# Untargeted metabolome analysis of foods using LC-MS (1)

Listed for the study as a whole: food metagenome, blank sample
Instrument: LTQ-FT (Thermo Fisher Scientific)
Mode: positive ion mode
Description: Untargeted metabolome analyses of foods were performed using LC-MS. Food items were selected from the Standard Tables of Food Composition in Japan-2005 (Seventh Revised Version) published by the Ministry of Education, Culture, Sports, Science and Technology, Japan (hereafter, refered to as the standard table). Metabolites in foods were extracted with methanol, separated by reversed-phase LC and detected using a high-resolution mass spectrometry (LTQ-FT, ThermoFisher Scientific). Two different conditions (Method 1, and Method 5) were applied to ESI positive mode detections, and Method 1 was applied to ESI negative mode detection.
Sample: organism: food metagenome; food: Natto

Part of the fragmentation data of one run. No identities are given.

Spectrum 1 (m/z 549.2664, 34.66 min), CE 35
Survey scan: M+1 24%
313.2980;90
331.1727;999
460.2778;61
531.3190;78

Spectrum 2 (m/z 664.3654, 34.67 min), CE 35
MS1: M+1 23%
242.1142;173
257.1300;204
275.1736;273
277.1057;384
388.2205;392
390.1270;254
518.2234;999
645.4501;187
646.4086;258
647.3472;225

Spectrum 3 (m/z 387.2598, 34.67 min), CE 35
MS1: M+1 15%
171.1176;197
189.0787;597
198.9887;806
270.1516;999
288.2992;51
341.1920;89
369.1113;371
377.8750;251

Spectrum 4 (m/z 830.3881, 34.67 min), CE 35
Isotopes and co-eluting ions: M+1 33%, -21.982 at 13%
499.2881;415
517.2275;865
695.3408;869
696.3606;770
701.3173;263
713.3920;919
795.3858;360
811.5798;272
812.4366;999
813.5079;360

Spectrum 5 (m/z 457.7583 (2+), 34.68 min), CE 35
332.2172;128
358.7553;999
448.2522;56
663.4067;82
716.5413;107

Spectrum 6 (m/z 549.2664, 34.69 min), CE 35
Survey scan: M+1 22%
313.1544;82
331.1614;999
460.3188;73
531.3445;93

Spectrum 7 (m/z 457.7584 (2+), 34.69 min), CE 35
332.3066;91
358.7803;999
448.3793;42
663.4053;53
716.5242;128

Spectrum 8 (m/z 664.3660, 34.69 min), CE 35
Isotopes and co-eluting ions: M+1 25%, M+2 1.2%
242.0800;156
257.1710;162
275.1049;260
277.0764;296
388.2379;411
390.2005;245
518.1954;999
519.3360;293
646.4291;228
647.4031;307

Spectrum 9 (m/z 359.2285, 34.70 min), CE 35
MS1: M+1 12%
132.0005;70
228.0860;180
242.0703;240
310.3435;124
341.3303;999
342.2605;394

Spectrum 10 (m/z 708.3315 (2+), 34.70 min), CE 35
313.2822;58
552.5319;147
600.8096;92
609.5595;999
634.0223;106
690.5768;77
1103.4792;582
1104.6034;281
1217.6377;126
1218.6339;78

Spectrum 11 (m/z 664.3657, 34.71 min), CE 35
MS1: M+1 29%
257.1753;174
258.1997;160
275.1174;263
277.0750;269
388.2100;408
390.1655;217
518.2281;999
519.3633;231
646.3618;211
647.3834;299

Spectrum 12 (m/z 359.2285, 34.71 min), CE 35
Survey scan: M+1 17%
132.0372;49
228.1024;207
242.1099;231
310.2953;90
341.2380;999
342.1707;586
350.3260;45

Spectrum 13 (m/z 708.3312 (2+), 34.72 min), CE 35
313.1365;71
553.0278;140
600.6959;109
609.6573;999
610.3862;62
634.5416;115
1103.6039;370
1104.5414;383
1217.6023;75
1218.5739;86

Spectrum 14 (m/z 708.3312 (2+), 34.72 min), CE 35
313.1924;66
523.3081;62
552.5843;164
600.6238;88
609.5049;999
634.0229;129
1103.5525;552
1104.6268;254
1217.6387;154
1218.6508;67

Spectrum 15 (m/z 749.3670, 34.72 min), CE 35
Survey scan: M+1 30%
503.0212;112
508.3038;123
531.4295;237
549.2587;576
626.4074;236
644.2205;196
704.4951;142
714.3781;298
731.4445;999
732.4006;483

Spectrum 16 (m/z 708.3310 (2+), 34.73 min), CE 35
313.2171;81
552.6804;133
600.6254;90
609.6527;999
634.1102;166
690.6068;55
1103.5198;377
1104.5688;412
1217.5172;82
1218.5712;100

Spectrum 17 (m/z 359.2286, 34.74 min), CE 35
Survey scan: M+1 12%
131.9435;83
225.1712;86
227.1419;106
242.0976;467
310.2018;845
312.9886;90
341.2560;999
342.1490;706
349.6840;315
350.3142;88

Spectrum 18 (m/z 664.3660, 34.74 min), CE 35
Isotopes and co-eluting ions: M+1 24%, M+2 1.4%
257.1635;221
258.1009;228
275.1025;338
277.0559;385
388.2203;513
390.1309;256
518.2242;999
519.3316;438
646.4360;248
647.3846;402

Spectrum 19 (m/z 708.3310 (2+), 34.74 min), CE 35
313.1404;78
523.2586;95
552.5379;200
600.8869;105
609.5427;999
633.8687;112
1103.5721;542
1104.5457;333
1217.6393;113
1218.6721;86

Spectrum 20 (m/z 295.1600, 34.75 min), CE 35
119.9311;97
135.9855;999
143.0510;139
165.9643;737
171.0060;198
249.0985;264
250.1544;85
277.0733;220
278.1096;937

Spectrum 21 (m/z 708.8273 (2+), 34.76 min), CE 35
552.7087;209
600.7302;89
609.6368;999
634.2087;173
691.4241;81
1103.5409;368
1104.5746;485
1105.5569;75
1217.6395;86
1218.6118;117

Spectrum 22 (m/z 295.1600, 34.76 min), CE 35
120.0564;69
135.9895;999
143.0832;75
166.0918;572
171.0128;103
249.0662;270
250.1812;53
277.1774;128
278.1096;820

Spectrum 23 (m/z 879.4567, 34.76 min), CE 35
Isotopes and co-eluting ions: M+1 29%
518.3897;45
536.3555;999
537.3524;324
675.3688;42
762.4252;110
763.4446;49
843.4433;64
844.6179;46
861.4670;225
862.4774;156

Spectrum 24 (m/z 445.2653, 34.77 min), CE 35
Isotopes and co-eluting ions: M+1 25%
201.0716;915
219.0212;956
227.0858;285
260.2383;326
327.1793;393
356.2500;999
395.2706;878
426.1922;273
427.1718;305
435.5070;319

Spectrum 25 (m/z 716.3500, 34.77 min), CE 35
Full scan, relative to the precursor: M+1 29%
314.3362;398
452.2668;122
555.5933;182
581.2574;376
584.2862;110
585.4293;114
599.3176;999
680.3439;140
697.5081;167
698.4138;519

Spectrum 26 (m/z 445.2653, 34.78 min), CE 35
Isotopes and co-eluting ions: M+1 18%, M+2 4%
201.1107;688
218.9876;894
227.0096;341
233.0655;74
260.0996;94
327.1252;128
356.1981;999
427.2927;245
435.6655;222
436.4101;80

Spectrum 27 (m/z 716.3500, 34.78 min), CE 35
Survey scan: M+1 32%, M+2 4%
314.1791;382
403.2497;90
452.1646;150
555.2890;90
555.9156;140
581.3488;314
599.3343;999
667.8467;91
697.6110;134
698.4661;333

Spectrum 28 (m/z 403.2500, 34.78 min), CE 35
184.9144;124
219.0559;468
253.1489;170
256.1701;174
283.1175;420
284.1709;406
298.1180;968
384.3300;255
385.3506;999
394.0307;323

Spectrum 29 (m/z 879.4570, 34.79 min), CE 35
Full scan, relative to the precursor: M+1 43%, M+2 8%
342.2597;43
518.3833;58
536.3400;999
537.3299;327
675.3298;48
762.3807;109
763.3432;47
843.4691;85
861.4734;240
862.4936;129

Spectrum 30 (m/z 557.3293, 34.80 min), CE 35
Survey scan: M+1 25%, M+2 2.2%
199.0587;71
274.1059;999
373.3016;99
482.2219;64
539.3389;80

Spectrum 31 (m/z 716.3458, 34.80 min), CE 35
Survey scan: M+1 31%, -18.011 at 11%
314.2100;351
403.2402;99
424.3130;72
452.2620;107
555.6281;101
581.3588;265
599.3112;999
680.3413;96
697.5732;116
698.3842;384

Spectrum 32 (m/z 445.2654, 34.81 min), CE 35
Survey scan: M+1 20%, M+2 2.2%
201.0889;827
219.0423;999
227.0260;386
260.1489;90
327.0812;102
356.2428;985
392.4707;77
395.4027;622
426.2241;112
427.2066;303

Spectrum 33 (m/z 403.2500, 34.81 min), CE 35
185.0176;102
219.0632;657
253.1042;92
255.0858;66
283.0512;197
284.0715;170
298.1151;897
367.3915;71
385.3555;999
394.0309;356

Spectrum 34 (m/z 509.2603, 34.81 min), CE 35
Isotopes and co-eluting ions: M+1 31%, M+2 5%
213.0947;69
231.0986;222
233.0371;47
249.0990;302
261.0905;196
390.1700;586
473.3237;41
490.6667;117
491.3115;999
499.9885;126

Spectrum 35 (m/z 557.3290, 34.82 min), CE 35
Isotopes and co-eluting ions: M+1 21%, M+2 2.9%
199.0068;65
274.1081;999
373.2751;78
482.3761;52
539.3758;76

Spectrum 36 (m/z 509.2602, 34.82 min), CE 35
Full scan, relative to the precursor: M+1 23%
212.9955;57
231.0244;275
249.0980;222
261.1437;187
390.1320;510
491.2394;999
499.9616;70

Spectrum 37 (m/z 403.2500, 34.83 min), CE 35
185.0438;91
201.1664;61
219.0451;559
253.1165;128
255.0194;54
283.1065;148
284.1163;78
298.1095;819
385.2161;999
394.1193;261

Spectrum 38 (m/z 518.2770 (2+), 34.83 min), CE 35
426.3174;999
851.4722;120

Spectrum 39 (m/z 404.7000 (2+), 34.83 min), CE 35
249.1070;90
266.7690;253
277.1885;464
299.1596;89
386.3001;96
395.1638;53
395.8119;83
532.3663;999

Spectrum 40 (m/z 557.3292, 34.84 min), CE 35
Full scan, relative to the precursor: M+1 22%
198.9691;49
256.1902;43
274.1252;999
373.1965;99
539.4117;68

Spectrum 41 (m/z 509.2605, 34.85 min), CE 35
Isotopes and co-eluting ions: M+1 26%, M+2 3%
213.0273;80
231.0075;253
249.1263;280
261.0450;163
390.2542;538
491.2504;999
499.9623;64

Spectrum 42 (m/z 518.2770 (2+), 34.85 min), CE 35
426.2901;999
851.4644;132

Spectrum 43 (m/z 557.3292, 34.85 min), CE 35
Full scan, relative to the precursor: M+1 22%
198.9989;61
274.1350;999
275.2100;106
373.2062;90
482.3399;49
539.3609;64

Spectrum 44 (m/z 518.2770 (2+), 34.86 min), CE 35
426.4513;999
851.4427;90

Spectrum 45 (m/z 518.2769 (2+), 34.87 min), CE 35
426.3086;999
851.4612;113

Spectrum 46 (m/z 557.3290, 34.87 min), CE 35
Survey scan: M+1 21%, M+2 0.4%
199.0090;65
274.1435;999
275.1053;104
373.2207;82
539.2700;61

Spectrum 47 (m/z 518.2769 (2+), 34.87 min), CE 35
426.4348;999
851.5115;89

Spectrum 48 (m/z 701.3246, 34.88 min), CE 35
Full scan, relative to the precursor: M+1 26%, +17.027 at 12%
508.3407;89
519.3951;41
536.3226;194
537.4248;86
554.3519;336
683.4263;210
684.4074;999

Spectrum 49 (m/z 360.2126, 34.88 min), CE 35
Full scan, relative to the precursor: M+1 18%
223.1121;177
229.1720;190
241.1260;83
243.1763;147
245.1490;51
302.3401;40
324.0906;127
342.1250;999

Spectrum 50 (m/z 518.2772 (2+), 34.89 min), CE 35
426.4258;999
851.4564;108

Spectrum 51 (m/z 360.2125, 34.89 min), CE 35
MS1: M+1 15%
131.9446;89
223.0504;135
229.0678;191
241.1281;71
242.0135;65
243.0318;170
324.1600;196
342.0693;999
351.0258;54

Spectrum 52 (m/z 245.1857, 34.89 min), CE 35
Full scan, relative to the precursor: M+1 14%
85.9239;999
131.9816;164
199.0776;749
227.1102;554

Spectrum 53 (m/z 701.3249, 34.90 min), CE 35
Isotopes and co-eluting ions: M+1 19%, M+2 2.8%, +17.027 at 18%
489.2185;57
508.3063;112
536.3017;198
537.3947;110
554.3917;339
666.4307;65
682.6234;58
683.6290;301
684.4075;999
685.3984;64

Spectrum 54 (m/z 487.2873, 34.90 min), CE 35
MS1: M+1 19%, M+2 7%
225.1490;174
228.2868;178
229.1470;207
242.1812;999
246.1283;674
356.2511;464
442.1784;187
452.3614;139
469.2466;837
470.2986;887

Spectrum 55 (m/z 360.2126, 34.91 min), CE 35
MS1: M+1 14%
132.0535;52
223.1338;195
228.0485;55
229.0994;230
241.1689;104
242.0569;77
243.1675;296
324.1776;324
342.1531;999
350.7869;142

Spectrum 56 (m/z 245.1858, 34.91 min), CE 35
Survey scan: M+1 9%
85.9774;999
132.0463;227
199.1104;778
227.0738;537

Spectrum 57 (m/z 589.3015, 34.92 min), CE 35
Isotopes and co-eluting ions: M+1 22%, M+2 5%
318.2098;999
389.2436;306
422.2637;80
440.1931;294
441.1034;49
457.2623;63
515.5555;68
553.3061;70
570.4438;224
571.3597;240

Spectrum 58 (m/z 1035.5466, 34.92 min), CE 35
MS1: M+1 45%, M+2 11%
568.3649;156
639.4350;625
696.4660;302
724.4847;159
752.4440;688
767.4336;167
851.4640;999
880.5850;471
1017.5471;646
1018.6335;273

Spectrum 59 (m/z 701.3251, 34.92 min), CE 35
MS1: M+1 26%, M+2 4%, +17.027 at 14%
241.1649;41
506.4674;44
508.3713;93
536.3830;152
537.2749;63
554.3714;326
671.4069;41
682.6493;49
683.4309;222
684.3762;999

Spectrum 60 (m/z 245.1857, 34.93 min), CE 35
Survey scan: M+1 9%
85.9135;999
132.0048;246
199.0702;852
227.1020;600
